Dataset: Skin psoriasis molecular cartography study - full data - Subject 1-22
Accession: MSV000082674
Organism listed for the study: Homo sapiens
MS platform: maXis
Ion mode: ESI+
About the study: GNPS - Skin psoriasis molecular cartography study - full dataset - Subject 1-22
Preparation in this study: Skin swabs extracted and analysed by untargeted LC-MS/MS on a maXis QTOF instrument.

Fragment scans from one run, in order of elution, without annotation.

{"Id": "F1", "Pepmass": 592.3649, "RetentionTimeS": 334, "mzs": [84.0785, 120.9598, 128.1542, 171.1046, 215.1225, 228.1310, 236.1359, 258.1636, 289.1392, 289.2271, 294.1433, 296.1539, 337.1032, 362.1264, 387.2507, 390.2413, 398.2263, 415.2487, 417.2198, 453.2354, 523.2664, 590.3711], "intensities": [65, 57, 50, 58, 47, 47, 50, 45, 100, 55, 45, 48, 83, 50, 46, 55, 49, 45, 51, 47, 53, 49]}

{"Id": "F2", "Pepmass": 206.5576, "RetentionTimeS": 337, "mzs": [104.9688, 105.0343, 106.0367, 121.0079, 160.9893, 179.0010, 195.0499, 197.0148, 204.0536], "intensities": [29, 100, 31, 15, 45, 46, 71, 39, 39]}

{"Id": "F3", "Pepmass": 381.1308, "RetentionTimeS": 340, "mzs": [94.0713, 123.0415, 125.0919, 161.9692, 195.1215, 205.1553, 217.1568, 221.1414, 240.0995, 283.1537, 323.2371, 330.2044, 332.1870, 338.1008, 341.1342, 345.2811, 348.8030, 358.0564, 361.2363, 365.1898, 379.2922, 381.1339], "intensities": [25, 29, 28, 24, 29, 16, 27, 21, 17, 18, 22, 16, 24, 19, 22, 18, 18, 18, 26, 21, 25, 100]}

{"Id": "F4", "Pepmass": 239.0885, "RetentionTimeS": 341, "mzs": [105.0318, 161.8070, 163.1501, 177.0177, 184.0962, 193.1270, 202.1026, 208.0982, 221.0760, 231.0859, 239.0860], "intensities": [21, 14, 18, 22, 22, 15, 21, 14, 8, 14, 100]}

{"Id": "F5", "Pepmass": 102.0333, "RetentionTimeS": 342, "mzs": [79.0148, 88.0223, 97.0294, 100.0319], "intensities": [47, 100, 72, 45]}

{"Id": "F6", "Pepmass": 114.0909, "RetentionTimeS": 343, "mzs": [97.9885, 114.0911], "intensities": [13, 100]}

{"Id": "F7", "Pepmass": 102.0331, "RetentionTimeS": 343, "mzs": [79.0160, 88.0218, 97.0281], "intensities": [100, 21, 59]}

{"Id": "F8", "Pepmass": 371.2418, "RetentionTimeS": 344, "mzs": [95.0842, 98.1048, 107.0853, 125.0985, 127.1138, 128.0934, 151.0795, 188.0717, 189.1188, 193.1657, 227.1249, 239.0407, 252.0797, 292.1962, 295.2181, 298.9358, 307.1930, 332.1105, 349.7091, 351.2147, 361.6687, 371.2416], "intensities": [9, 10, 10, 19, 10, 9, 11, 12, 11, 8, 10, 8, 8, 9, 8, 10, 8, 8, 9, 11, 9, 100]}

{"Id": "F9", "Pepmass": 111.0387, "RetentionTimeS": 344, "mzs": [87.0037, 88.0228, 96.0155, 109.0070, 109.0382, 109.1378], "intensities": [85, 99, 100, 26, 70, 30]}

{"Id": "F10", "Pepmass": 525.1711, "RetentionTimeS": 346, "mzs": [120.9642, 155.1037, 161.1278, 167.1073, 179.1137, 181.1254, 185.1012, 206.0503, 232.9334, 241.1757, 323.1978, 350.2116, 351.2168, 385.2858, 417.1917, 482.7774, 493.3068, 498.4836, 507.3911, 523.2745, 523.3348, 525.1745], "intensities": [21, 39, 23, 22, 29, 27, 30, 21, 26, 21, 24, 21, 22, 23, 22, 27, 27, 27, 25, 37, 34, 100]}

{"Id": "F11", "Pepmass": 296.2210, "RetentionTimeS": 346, "mzs": [139.0740, 149.0074, 149.0657, 163.0792, 165.0195, 166.0656, 175.0925, 223.1295, 239.2377, 260.1640, 261.0690, 263.2062, 268.0011, 278.2179, 279.2333, 283.0266], "intensities": [57, 88, 71, 57, 71, 78, 78, 69, 74, 81, 40, 91, 43, 100, 74, 64]}

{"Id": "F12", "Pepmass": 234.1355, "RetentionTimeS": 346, "mzs": [111.0444, 155.0690, 173.0885, 177.0180, 179.1110, 195.0993, 217.1085, 230.0479], "intensities": [29, 25, 38, 23, 23, 28, 100, 24]}

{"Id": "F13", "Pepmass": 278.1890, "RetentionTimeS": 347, "mzs": [89.9978, 105.0686, 125.0563, 145.1021, 147.1109, 173.1094, 184.0829, 195.1353, 217.1919, 219.0856, 220.9286, 231.8211, 234.1394, 235.1717, 239.0901, 243.2206, 261.1396, 278.1883], "intensities": [67, 62, 54, 26, 65, 83, 52, 60, 50, 48, 27, 37, 59, 27, 56, 48, 65, 100]}

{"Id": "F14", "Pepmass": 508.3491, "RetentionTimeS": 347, "mzs": [109.0964, 125.0963, 190.1139, 213.2170, 219.1445, 229.1772, 235.1077, 261.7053, 263.1738, 274.9118, 277.1842, 322.1799, 337.2276, 339.1872, 371.2321, 390.9958, 399.2389, 400.2378, 412.1919, 416.2703, 450.0374, 451.1768], "intensities": [35, 52, 46, 49, 51, 34, 45, 35, 34, 36, 41, 47, 39, 43, 34, 43, 100, 70, 40, 71, 46, 42]}

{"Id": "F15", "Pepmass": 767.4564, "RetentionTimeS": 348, "mzs": [130.0516, 189.0956, 201.1093, 221.1177, 239.1208, 241.0583, 263.1706, 283.1102, 318.1001, 340.2645, 355.1932, 375.0953, 376.3631, 381.1644, 394.9169, 416.2338, 451.1177, 453.3329, 579.3561, 579.4452, 650.5801, 721.3832], "intensities": [100, 74, 73, 80, 74, 86, 100, 80, 77, 83, 79, 87, 74, 81, 84, 83, 96, 79, 74, 77, 81, 76]}

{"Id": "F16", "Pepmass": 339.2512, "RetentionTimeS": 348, "mzs": [107.0833, 109.0631, 114.0920, 121.0647, 151.1113, 181.1252, 231.2130, 241.1786, 266.1393, 274.9644, 275.8585, 281.0166, 282.2878, 291.1608, 298.0360, 315.2027, 320.6579, 323.2654, 334.0044, 337.1026, 337.6511, 339.2541], "intensities": [23, 22, 29, 30, 17, 16, 21, 21, 19, 20, 14, 20, 17, 18, 20, 19, 25, 20, 14, 17, 17, 100]}

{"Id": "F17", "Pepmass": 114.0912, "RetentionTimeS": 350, "mzs": [82.5363, 95.2918, 96.6023, 101.5248, 114.0892], "intensities": [14, 19, 14, 18, 100]}

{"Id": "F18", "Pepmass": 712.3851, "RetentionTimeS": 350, "mzs": [121.0976, 165.0909, 173.0792, 184.0694, 185.0918, 200.0844, 203.0932, 206.1044, 208.0956, 217.1040, 217.1977, 263.0835, 311.2062, 564.2191, 605.2903, 636.8010, 638.4375, 654.8565, 677.3953, 691.4162, 703.9025, 709.3894], "intensities": [45, 47, 43, 100, 49, 54, 49, 44, 50, 56, 44, 50, 49, 44, 52, 45, 46, 43, 43, 45, 63, 64]}

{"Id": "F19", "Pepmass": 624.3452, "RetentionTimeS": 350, "mzs": [113.0561, 122.0862, 145.1044, 171.8952, 181.0878, 208.9108, 213.1154, 258.1573, 261.1460, 265.1997, 321.2171, 324.2896, 324.3208, 331.9622, 337.2166, 367.1716, 389.1387, 435.2338, 497.3212, 525.9985, 607.3217, 621.4139], "intensities": [59, 73, 58, 54, 59, 74, 65, 58, 59, 55, 63, 86, 58, 60, 68, 55, 59, 55, 73, 66, 55, 100]}

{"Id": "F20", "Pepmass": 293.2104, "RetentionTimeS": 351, "mzs": [131.0033, 132.0669, 151.1090, 158.9273, 160.0722, 160.1351, 163.1122, 201.9136, 204.9446, 216.9810, 227.0545, 239.1885, 250.9356], "intensities": [60, 96, 51, 56, 92, 15, 69, 64, 54, 67, 42, 100, 37]}

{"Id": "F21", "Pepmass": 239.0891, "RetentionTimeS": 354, "mzs": [96.0853, 109.0632, 195.1104, 217.1304, 219.1445, 221.1118, 239.0904], "intensities": [34, 47, 31, 46, 23, 27, 100]}

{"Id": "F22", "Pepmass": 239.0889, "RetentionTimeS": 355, "mzs": [105.0298, 149.0606, 157.0829, 179.0256, 209.1923, 226.9404, 239.0892], "intensities": [33, 20, 20, 33, 19, 10, 100]}

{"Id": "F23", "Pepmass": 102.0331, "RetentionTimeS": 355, "mzs": [78.8717, 79.0166, 79.0961, 88.0243, 97.0328, 97.1051, 99.9366], "intensities": [38, 78, 18, 100, 63, 15, 12]}

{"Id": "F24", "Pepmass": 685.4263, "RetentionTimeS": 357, "mzs": [83.0571, 101.0625, 147.0818, 171.1452, 177.1262, 185.1145, 201.1428, 242.8856, 261.1393, 273.0852, 346.9633, 351.2758, 354.1244, 367.2397, 470.2357, 511.3758, 524.1302, 525.7700, 546.2826, 682.4278, 683.3527, 685.4255], "intensities": [19, 20, 17, 17, 16, 16, 18, 16, 20, 21, 16, 17, 16, 18, 16, 22, 16, 20, 17, 26, 20, 100]}

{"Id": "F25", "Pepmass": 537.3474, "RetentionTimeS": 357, "mzs": [88.8941, 129.0897, 179.0681, 192.1805, 265.0570, 268.1601, 274.1177, 291.1572, 295.0233, 313.1799, 351.1379, 371.2278, 409.3067, 414.2726, 454.1327, 459.2817, 476.2382, 505.3593, 519.3851, 522.3159, 535.3768, 537.3413], "intensities": [64, 57, 75, 60, 80, 73, 73, 72, 61, 87, 72, 96, 87, 72, 73, 79, 60, 65, 68, 72, 63, 100]}

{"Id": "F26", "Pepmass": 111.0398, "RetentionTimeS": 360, "mzs": [87.0042, 88.0237, 88.9673, 99.0167], "intensities": [100, 68, 76, 75]}

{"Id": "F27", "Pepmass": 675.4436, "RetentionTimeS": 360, "mzs": [97.0680, 121.0998, 131.0875, 143.1047, 173.1015, 177.1290, 188.0828, 227.1324, 228.1882, 235.1138, 239.1731, 241.1849, 248.2566, 257.1636, 281.1771, 329.2008, 360.2413, 412.2540, 469.3391, 577.4133, 637.4987, 639.4391], "intensities": [69, 65, 62, 68, 62, 63, 62, 100, 68, 63, 65, 78, 72, 84, 67, 63, 76, 62, 65, 64, 63, 62]}

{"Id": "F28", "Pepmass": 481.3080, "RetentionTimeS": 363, "mzs": [94.8983, 125.0985, 148.0867, 179.1056, 185.1337, 215.1109, 223.1117, 256.1808, 257.1107, 263.1577, 279.1836, 281.1368, 308.2926, 309.2989, 317.2498, 333.9683, 338.2031, 360.1961, 363.9903, 367.2593, 379.1489, 481.3121], "intensities": [25, 29, 28, 22, 22, 26, 23, 29, 27, 23, 21, 21, 100, 56, 21, 31, 21, 22, 24, 23, 24, 45]}

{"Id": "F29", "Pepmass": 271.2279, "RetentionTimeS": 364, "mzs": [80.9474, 95.0863, 119.0847, 129.1306, 161.1277, 171.1194, 181.9208, 191.1845, 195.2354, 224.1194, 234.8670, 235.0620, 235.0833, 235.2007, 236.1544, 252.2000, 253.0468, 255.2398], "intensities": [72, 62, 79, 72, 84, 100, 63, 75, 78, 78, 22, 24, 78, 56, 91, 46, 85, 94]}

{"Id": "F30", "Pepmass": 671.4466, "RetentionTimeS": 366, "mzs": [109.0984, 123.1163, 151.1528, 159.1152, 187.1106, 209.0516, 227.0813, 227.1472, 319.1574, 325.2414, 338.2577, 340.2166, 341.2000, 450.3071, 453.3564, 539.1694, 614.9979, 618.4290, 625.2850, 643.4096, 653.3993, 671.4451], "intensities": [27, 22, 24, 24, 25, 21, 25, 23, 27, 24, 22, 26, 24, 28, 35, 22, 24, 22, 22, 22, 25, 100]}

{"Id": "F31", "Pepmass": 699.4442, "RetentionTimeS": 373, "mzs": [109.0653, 127.0783, 140.0790, 151.1062, 173.1314, 195.1350, 209.1577, 229.2009, 246.1651, 249.1434, 292.1926, 343.0050, 381.2802, 431.2509, 437.3312, 437.7774, 438.3391, 493.3164, 498.3140, 504.0863, 683.4406, 699.4428], "intensities": [8, 8, 8, 9, 9, 7, 7, 7, 9, 7, 8, 8, 8, 9, 7, 7, 9, 8, 8, 8, 8, 100]}

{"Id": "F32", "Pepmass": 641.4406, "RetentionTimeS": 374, "mzs": [137.1304, 138.1399, 153.1266, 185.1036, 194.1033, 197.0987, 202.1534, 209.1462, 225.1220, 226.1294, 245.1369, 281.1811, 321.2380, 435.3265, 439.3178, 497.3320, 605.4103, 623.4261, 624.4323, 631.4337, 639.3755, 641.4391], "intensities": [58, 35, 31, 28, 33, 33, 30, 31, 28, 29, 28, 28, 28, 42, 30, 28, 47, 68, 54, 28, 35, 100]}

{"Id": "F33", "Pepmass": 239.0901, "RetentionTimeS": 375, "mzs": [88.0265, 107.0565, 109.1004, 158.0711, 177.1077, 198.0394, 201.7890, 204.1226, 223.1322, 239.0909], "intensities": [2, 22, 27, 18, 20, 21, 9, 18, 18, 100]}

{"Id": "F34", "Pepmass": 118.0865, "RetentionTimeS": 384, "mzs": [84.4911, 118.0879], "intensities": [20, 100]}

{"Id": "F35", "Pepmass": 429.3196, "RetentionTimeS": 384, "mzs": [105.0667, 121.0671, 122.0775, 141.0527, 151.1506, 163.0767, 173.1199, 174.8848, 175.1320, 211.9418, 233.1709, 251.1247, 259.0878, 317.1189, 326.2751, 360.1925, 365.1292, 371.1595, 397.2118, 412.3214, 419.2367, 429.3191], "intensities": [45, 36, 37, 31, 53, 40, 33, 47, 30, 37, 31, 42, 32, 41, 32, 33, 37, 62, 33, 37, 64, 100]}

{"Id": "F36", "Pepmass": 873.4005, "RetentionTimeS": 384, "mzs": [146.0904, 177.1133, 189.1094, 195.0938, 199.1464, 227.0576, 324.8833, 365.1937, 367.9990, 370.0994, 429.3217, 430.1049, 430.3168, 430.3812, 531.2565, 532.2555, 533.2547, 575.2882, 575.3804, 704.3779, 857.5580, 871.5455], "intensities": [10, 10, 9, 10, 9, 10, 10, 9, 9, 10, 14, 12, 13, 9, 100, 12, 16, 10, 9, 10, 10, 10]}

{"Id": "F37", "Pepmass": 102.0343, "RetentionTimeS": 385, "mzs": [84.9320, 88.0233, 90.5254, 97.5327], "intensities": [13, 42, 100, 45]}

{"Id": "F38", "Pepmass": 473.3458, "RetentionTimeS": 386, "mzs": [133.1026, 143.0880, 145.1020, 151.0723, 183.1347, 189.0409, 197.1566, 201.1600, 211.1349, 221.1413, 231.1768, 287.0742, 298.1631, 301.2053, 314.2964, 353.1714, 376.2511, 421.2128, 429.2969, 439.1726, 440.2272, 473.3466], "intensities": [28, 45, 36, 33, 27, 27, 35, 30, 31, 30, 29, 27, 27, 27, 28, 30, 27, 28, 30, 29, 28, 100]}

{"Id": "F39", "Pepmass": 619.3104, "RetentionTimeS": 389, "mzs": [79.1085, 205.1207, 207.0986, 221.1322, 257.2378, 259.1224, 289.1795, 321.2287, 325.0654, 353.7167, 379.2567, 408.2937, 415.3090, 440.1099, 469.7529, 475.2798, 499.3539, 521.3576, 539.4235, 540.4102, 617.3547, 619.3104], "intensities": [11, 11, 11, 11, 10, 10, 9, 9, 10, 10, 9, 12, 9, 11, 9, 11, 17, 10, 12, 14, 25, 100]}

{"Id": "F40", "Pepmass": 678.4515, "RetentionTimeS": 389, "mzs": [95.0822, 121.0668, 133.0869, 155.1405, 161.1023, 167.1039, 177.1172, 188.0825, 191.1099, 210.1508, 256.1899, 284.3283, 287.0065, 298.1628, 300.2018, 353.2457, 406.3037, 600.4670, 601.4719, 661.4243, 672.4467, 678.4466], "intensities": [35, 43, 100, 36, 37, 35, 86, 35, 35, 39, 38, 58, 39, 36, 38, 37, 40, 84, 49, 39, 38, 65]}

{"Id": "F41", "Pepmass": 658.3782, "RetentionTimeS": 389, "mzs": [133.0855, 135.0822, 177.1125, 189.0379, 189.1090, 211.1289, 221.1399, 232.1266, 241.1523, 247.1974, 291.2332, 309.1681, 356.2261, 540.4299, 561.3975, 562.4040, 563.3969, 578.3598, 647.9278, 650.3916, 655.6597, 656.4318], "intensities": [39, 15, 15, 21, 16, 23, 19, 15, 18, 23, 21, 16, 15, 16, 100, 75, 28, 25, 21, 15, 16, 25]}

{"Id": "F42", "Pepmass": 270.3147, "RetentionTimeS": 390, "mzs": [83.0825, 85.0272, 86.9647, 97.1089, 99.0541, 183.1479, 205.0182, 205.1720, 213.1702, 216.9133, 225.0605, 235.2018, 236.2060, 251.2408, 270.3128], "intensities": [7, 6, 5, 19, 11, 21, 12, 13, 7, 7, 6, 9, 6, 9, 100]}

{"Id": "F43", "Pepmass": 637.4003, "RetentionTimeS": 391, "mzs": [89.0602, 93.0692, 102.0663, 117.0927, 133.0877, 161.1310, 243.1490, 261.1810, 314.7508, 338.2757, 342.1294, 371.2392, 385.2694, 440.0974, 450.3043, 452.5479, 478.1489, 539.4158, 556.4414, 561.3959, 635.4365, 637.4047], "intensities": [52, 55, 51, 83, 84, 52, 59, 52, 78, 60, 51, 52, 72, 52, 59, 58, 53, 77, 100, 56, 77, 99]}

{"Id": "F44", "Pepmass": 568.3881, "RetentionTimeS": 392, "mzs": [89.0704, 121.0779, 125.1296, 167.0815, 175.0923, 177.1104, 189.1447, 205.0868, 217.1097, 227.1977, 247.1270, 247.1988, 279.2266, 287.1853, 291.1924, 291.2270, 316.2059, 438.6893, 448.3140, 559.8696, 560.3768, 565.4037], "intensities": [67, 54, 46, 44, 51, 44, 48, 50, 45, 90, 43, 49, 47, 54, 47, 100, 45, 51, 57, 44, 53, 49]}

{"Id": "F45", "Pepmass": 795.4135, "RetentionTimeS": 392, "mzs": [89.0629, 161.1176, 191.1019, 191.1486, 217.1390, 225.0518, 284.3276, 300.2779, 313.2776, 319.1538, 331.1852, 361.2417, 425.2574, 425.3640, 616.8431, 695.4258, 731.3429, 734.4051, 740.9166, 793.4421, 793.5167, 795.4121], "intensities": [33, 24, 25, 20, 21, 22, 28, 21, 21, 20, 22, 25, 20, 20, 21, 21, 21, 21, 24, 23, 27, 100]}

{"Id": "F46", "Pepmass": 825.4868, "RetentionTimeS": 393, "mzs": [140.0674, 163.0665, 177.1078, 181.8644, 184.0694, 227.1292, 228.1343, 230.7810, 233.1244, 245.1410, 246.1485, 284.3364, 295.1057, 313.2736, 314.2768, 428.2431, 483.3659, 484.3677, 501.3725, 507.2296, 667.8469, 776.1746], "intensities": [18, 19, 15, 17, 16, 66, 15, 16, 16, 100, 25, 37, 16, 37, 32, 16, 58, 39, 45, 15, 18, 19]}

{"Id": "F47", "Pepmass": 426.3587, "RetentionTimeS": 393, "mzs": [85.0265, 133.0889, 140.0698, 147.1181, 167.0687, 185.0065, 215.1021, 239.1538, 247.2458, 266.1653, 274.2167, 292.1930, 301.1950, 369.2658, 377.1772, 391.1570, 407.3107, 410.8651, 424.2005, 424.2824, 424.7740, 426.3575], "intensities": [41, 24, 24, 21, 22, 21, 21, 24, 21, 20, 20, 20, 21, 24, 20, 22, 20, 21, 23, 27, 24, 100]}

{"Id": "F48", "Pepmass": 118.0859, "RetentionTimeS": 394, "mzs": [118.0348, 118.0872, 118.1580], "intensities": [15, 100, 13]}

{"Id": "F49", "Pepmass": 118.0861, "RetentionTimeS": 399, "mzs": [81.4544, 97.7370, 100.0242, 118.0855], "intensities": [30, 7, 5, 100]}

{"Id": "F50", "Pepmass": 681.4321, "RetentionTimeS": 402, "mzs": [97.0620, 123.0470, 135.0800, 172.1194, 177.1157, 201.1035, 221.1383, 293.1690, 294.2251, 308.7840, 341.2001, 385.1766, 393.1607, 423.2633, 436.3566, 449.3037, 482.2530, 657.3973, 664.3476, 676.8984, 679.4324, 681.4350], "intensities": [38, 35, 43, 37, 43, 42, 41, 37, 41, 35, 44, 50, 43, 36, 38, 37, 36, 43, 41, 41, 100, 70]}

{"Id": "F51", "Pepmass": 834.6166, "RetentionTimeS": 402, "mzs": [89.0554, 97.0679, 143.0975, 200.1152, 215.1409, 227.1365, 228.0830, 283.0900, 299.1972, 309.1859, 331.2272, 350.2187, 363.2054, 384.1819, 389.2288, 399.3101, 461.1756, 492.3373, 494.9653, 770.3920, 782.0562, 834.6053], "intensities": [37, 48, 51, 35, 39, 73, 44, 37, 42, 43, 35, 41, 57, 37, 38, 39, 38, 37, 35, 41, 38, 100]}

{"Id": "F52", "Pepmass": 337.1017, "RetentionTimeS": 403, "mzs": [115.0902, 125.0941, 171.1324, 183.1751, 201.1431, 204.1172, 205.1893, 220.8576, 221.1207, 227.0514, 319.1859, 319.3103, 322.2227, 335.1318], "intensities": [78, 100, 62, 78, 61, 71, 58, 66, 49, 23, 43, 45, 58, 51]}

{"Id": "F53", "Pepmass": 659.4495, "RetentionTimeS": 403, "mzs": [109.1047, 135.1147, 159.1228, 191.1377, 221.1384, 251.2096, 255.1775, 257.2191, 281.1934, 319.2286, 359.2308, 363.3950, 425.3452, 453.3354, 454.3416, 471.2757, 483.2840, 486.5891, 599.2068, 636.8813, 653.4125, 657.4141], "intensities": [57, 44, 42, 52, 42, 45, 65, 43, 45, 60, 46, 50, 51, 82, 100, 44, 54, 56, 43, 41, 41, 56]}

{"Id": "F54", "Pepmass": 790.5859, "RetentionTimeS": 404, "mzs": [89.0592, 131.0692, 177.1105, 187.0699, 217.1420, 273.1380, 292.1251, 314.0780, 316.3085, 337.2021, 361.1701, 399.3261, 433.2892, 481.2714, 609.3566, 619.3937, 659.4328, 716.4261, 772.5014, 788.4851, 788.5242, 790.5895], "intensities": [24, 21, 24, 23, 23, 23, 21, 25, 26, 29, 23, 23, 21, 22, 25, 23, 22, 25, 30, 24, 28, 100]}

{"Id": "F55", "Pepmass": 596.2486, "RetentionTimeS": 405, "mzs": [105.0360, 125.0940, 133.0866, 147.0458, 149.0605, 163.0744, 164.0777, 193.0896, 197.1371, 204.1399, 223.1173, 240.1671, 301.9096, 326.2497, 327.1228, 341.0993, 359.1140, 399.1357, 415.2564, 526.2401, 580.2110, 594.4133], "intensities": [18, 17, 20, 15, 34, 100, 16, 30, 14, 16, 16, 19, 15, 16, 15, 38, 16, 14, 35, 19, 16, 16]}

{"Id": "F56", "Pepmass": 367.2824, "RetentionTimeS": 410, "mzs": [110.0452, 112.1279, 117.0928, 201.1204, 205.8020, 209.1263, 230.0055, 236.0260, 240.0962, 258.9275, 281.0900, 286.2159, 307.2419, 311.0167, 321.8729, 327.0815, 341.1339, 348.2201, 349.2409, 365.1338, 367.2831], "intensities": [26, 23, 24, 16, 11, 18, 16, 7, 14, 23, 12, 13, 18, 15, 5, 16, 12, 13, 7, 28, 100]}

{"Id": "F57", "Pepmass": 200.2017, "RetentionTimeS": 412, "mzs": [79.0414, 128.9521, 155.0145, 156.1353, 177.9634, 182.1970, 183.0675, 200.2031], "intensities": [23, 42, 63, 48, 55, 54, 71, 100]}

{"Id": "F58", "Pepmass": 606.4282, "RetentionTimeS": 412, "mzs": [137.1337, 149.0996, 151.0723, 209.1465, 225.1712, 243.1772, 252.1399, 255.1763, 257.9785, 261.1153, 314.2119, 339.1835, 384.2366, 415.2938, 467.3181, 476.8290, 496.2312, 509.4932, 573.3742, 587.4132, 604.4124, 606.4268], "intensities": [22, 18, 18, 17, 16, 20, 18, 16, 16, 16, 17, 18, 22, 24, 20, 16, 17, 16, 17, 22, 16, 100]}

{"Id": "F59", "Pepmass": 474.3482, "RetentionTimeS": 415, "mzs": [85.0254, 103.0387, 110.0661, 133.0889, 139.0692, 145.0517, 168.0336, 177.1131, 199.1490, 201.1233, 231.1738, 231.2251, 247.1145, 277.2536, 285.2884, 317.2213, 391.3338, 405.2710, 440.3731, 455.3879, 471.9491, 474.3499], "intensities": [21, 25, 26, 31, 27, 28, 22, 26, 27, 29, 25, 25, 22, 26, 38, 27, 23, 21, 25, 23, 29, 100]}

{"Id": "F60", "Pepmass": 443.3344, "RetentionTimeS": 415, "mzs": [98.1029, 119.0846, 123.0237, 157.1279, 175.1081, 175.1476, 189.1256, 201.1261, 210.9385, 215.1750, 235.1625, 246.0687, 249.1468, 257.1648, 317.2496, 328.3644, 335.3027, 392.3491, 409.3453, 425.7249, 441.3875, 443.3345], "intensities": [6, 7, 8, 9, 9, 7, 7, 8, 6, 7, 6, 7, 8, 9, 6, 8, 7, 6, 6, 9, 7, 100]}

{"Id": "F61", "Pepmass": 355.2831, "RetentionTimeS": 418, "mzs": [99.0800, 140.9936, 147.1157, 153.0973, 178.1703, 182.0602, 232.2148, 248.1313, 253.2871, 259.7312, 283.0633, 286.1420, 301.6920, 313.2997, 314.2930, 321.2742, 322.2834, 331.3082, 338.3438, 341.1304, 353.3733, 355.2805], "intensities": [15, 13, 12, 15, 13, 14, 12, 15, 11, 11, 11, 11, 12, 12, 10, 13, 10, 10, 19, 11, 11, 100]}

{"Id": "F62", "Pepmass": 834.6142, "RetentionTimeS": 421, "mzs": [87.0463, 111.1155, 147.0819, 167.1071, 175.0939, 182.0359, 206.1443, 207.2532, 271.2683, 297.0792, 311.1569, 313.1272, 355.2927, 370.3092, 405.1707, 413.2618, 456.3894, 553.3541, 697.4034, 721.9861, 829.5089, 834.6074], "intensities": [32, 27, 30, 53, 29, 33, 29, 34, 39, 27, 28, 27, 31, 27, 32, 27, 30, 29, 28, 28, 28, 100]}

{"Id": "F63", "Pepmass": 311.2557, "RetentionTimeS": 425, "mzs": [111.0443, 251.1307, 293.2439, 294.2183, 295.1807, 298.1596, 309.1230, 311.2525], "intensities": [19, 14, 10, 16, 15, 6, 14, 100]}
